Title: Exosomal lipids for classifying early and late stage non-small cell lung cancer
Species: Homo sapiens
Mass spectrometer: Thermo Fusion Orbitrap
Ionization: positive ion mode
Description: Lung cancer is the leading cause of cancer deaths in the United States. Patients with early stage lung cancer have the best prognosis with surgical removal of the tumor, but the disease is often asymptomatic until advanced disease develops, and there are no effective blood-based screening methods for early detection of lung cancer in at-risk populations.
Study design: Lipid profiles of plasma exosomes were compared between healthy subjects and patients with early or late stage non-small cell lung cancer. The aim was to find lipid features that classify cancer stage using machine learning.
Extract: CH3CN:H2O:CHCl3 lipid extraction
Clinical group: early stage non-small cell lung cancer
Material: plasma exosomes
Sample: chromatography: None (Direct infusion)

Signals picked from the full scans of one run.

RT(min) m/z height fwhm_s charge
0.96 511.335 5.4e4 86 -
1.05 786.601 4.2e5 81 -
1.05 881.757 4.0e5 43 -
1.05 514.322 6.0e4 92 -
1.05 359.204 4.4e4 48 -
1.05 608.473 3.9e4 27 -
1.05 483.878 3.5e4 43 -
1.14 533.348 5.3e4 81 -
1.14 828.532 4.5e4 92 -
1.23 598.848 5.4e4 70 -
1.23 628.859 5.2e4 70 -
1.23 651.866 5.2e4 65 -
1.23 431.917 5.1e4 38 -
1.23 666.836 4.7e4 48 -
1.23 641.149 4.0e4 59 -
1.41 368.883 4.1e4 38 -
1.41 635.880 4.0e4 59 -
1.50 902.817 3.1e5 27 -
1.59 855.741 1.3e5 70 -
1.59 469.329 5.2e4 38 -
1.59 762.819 4.5e4 38 -
1.59 708.820 3.7e4 32 -
1.59 278.211 3.3e4 27 -
1.68 515.891 5.3e4 75 -
1.68 567.892 4.7e4 75 -
1.68 573.161 4.3e4 54 -
1.68 524.863 4.3e4 54 -
1.68 562.816 3.9e4 49 -
1.68 514.286 3.8e4 49 -
1.68 636.460 3.7e4 27 -
1.68 896.718 3.1e4 22 -
1.68 869.700 3.1e4 27 -
1.77 684.803 4.9e4 65 -
1.86 702.413 4.7e4 54 -
1.86 818.781 3.1e4 43 -
1.95 244.263 1.1e6 97 1
1.95 900.802 2.1e5 70 -
1.95 217.084 7.7e4 49 -
1.95 411.223 6.3e4 92 -
1.95 299.162 6.0e4 54 -
